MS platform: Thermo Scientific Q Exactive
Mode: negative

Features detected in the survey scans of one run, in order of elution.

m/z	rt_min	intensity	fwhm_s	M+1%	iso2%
443.131	10.96	4.1e4	19	-	-
187.107	10.96	3.9e4	79	-	-
314.011	10.96	3.7e4	26	-	-
163.040	10.98	3.9e5	19	9	5
93.034	10.98	2.2e5	31	8	-
459.108	10.98	9.9e4	16	20	-
580.161	10.98	6.0e4	13	-	-
278.043	10.98	6.0e4	40	-	-
435.064	10.98	4.5e4	13	-	-
481.090	10.98	3.9e4	17	-	-
541.111	11.00	5.3e4	20	-	-
180.143	11.05	3.5e5	17	-	-
179.988	11.05	2.2e5	9	-	-
141.070	11.05	1.2e5	25	-	-
217.105	11.05	1.0e5	25	-	-
130.134	11.05	8.1e4	23	-	-
147.022	11.05	5.3e4	27	-	-
420.059	11.08	1.2e5	24	17	-
344.072	11.08	9.6e4	37	-	-
496.044	11.08	3.7e4	14	-	-
234.976	11.10	1.1e5	49	-	-
236.024	11.10	9.1e4	29	-	-
77.015	11.10	8.5e4	12	-	-
360.038	11.10	7.5e4	24	-	-
115.004	11.10	5.9e4	19	-	-
314.946	11.10	4.9e4	42	-	-
220.996	11.12	2.2e5	42	7	-
374.992	11.12	1.1e5	23	-	-
236.992	11.12	9.0e4	46	-	-
218.999	11.12	6.3e4	42	-	-
193.911	11.12	5.4e4	81	-	-
236.971	11.12	4.3e4	42	-	-
202.026	11.15	3.8e5	45	15	-
299.006	11.15	2.3e5	42	10	-
202.029	11.15	1.9e5	45	-	-
127.001	11.15	8.4e4	48	-	-
124.984	11.15	5.7e4	74	-	-
142.020	11.17	4.0e5	110	19	-
140.963	11.17	1.3e5	26	-	-
166.014	11.22	9.7e4	39	-	-
359.015	11.22	7.7e4	17	-	-
183.004	11.24	9.7e4	49	-	-
274.061	11.27	3.2e5	20	-	-
180.144	11.27	1.2e5	21	-	-
88.004	11.27	1.1e5	13	-	-
314.053	11.27	5.0e4	8	-	-
356.064	11.27	4.1e4	6	-	-
132.982	11.29	3.2e5	14	-	-
258.083	11.29	1.8e5	18	-	-
90.971	11.29	1.7e5	11	-	-
360.152	11.29	1.7e5	7	-	-
146.046	11.29	1.6e5	7	-	-
380.163	11.29	1.3e5	7	-	-
501.216	11.29	1.0e5	7	-	-
156.121	11.29	9.0e4	7	-	-
426.072	11.29	6.2e4	7	-	-
215.129	11.29	6.2e4	7	-	-
211.109	11.29	6.0e4	6	-	-
181.014	11.29	5.4e4	8	-	-
192.030	11.29	5.4e4	16	-	-
383.138	11.29	5.3e4	6	-	-
370.026	11.29	5.0e4	6	-	-
228.088	11.29	4.0e4	8	-	-
126.019	11.31	2.2e5	13	-	-
116.035	11.31	2.2e5	6	-	-
221.951	11.31	1.9e5	10	-	-
232.050	11.31	1.7e5	18	-	-
281.039	11.31	1.7e5	10	-	-
98.025	11.31	1.6e5	146	-	-
108.022	11.31	1.6e5	7	-	-
132.030	11.31	1.3e5	6	-	-
201.113	11.31	1.1e5	7	-	-
94.030	11.31	9.7e4	13	-	-
182.057	11.31	9.7e4	7	-	-
134.061	11.31	8.7e4	8	-	-
263.016	11.31	7.9e4	4	-	-
109.029	11.31	7.9e4	8	-	-
237.091	11.31	7.2e4	6	-	-
112.104	11.31	6.5e4	6	-	-
152.071	11.31	5.3e4	10	-	-
234.035	11.31	4.8e4	6	-	-
107.050	11.31	4.3e4	40	-	-
199.097	11.31	4.2e4	8	-	-
334.137	11.34	2.3e5	8	-	-
111.020	11.34	1.9e5	71	-	-
190.039	11.34	1.1e5	20	-	-
208.985	11.34	1.1e5	7	-	-
148.040	11.34	1.1e5	18	-	-
182.009	11.34	7.4e4	7	-	-
221.066	11.34	7.0e4	8	-	-
292.034	11.34	6.8e4	16	-	-
432.083	11.34	6.0e4	8	-	-
157.050	11.34	5.8e4	10	-	-
82.030	11.34	5.8e4	11	-	-
336.134	11.34	5.7e4	8	-	-
112.937	11.34	5.6e4	10	-	-
154.965	11.34	5.5e4	6	-	-
164.035	11.34	5.1e4	39	-	-
96.960	11.34	5.0e4	7	-	-
463.107	11.34	4.9e4	6	-	-
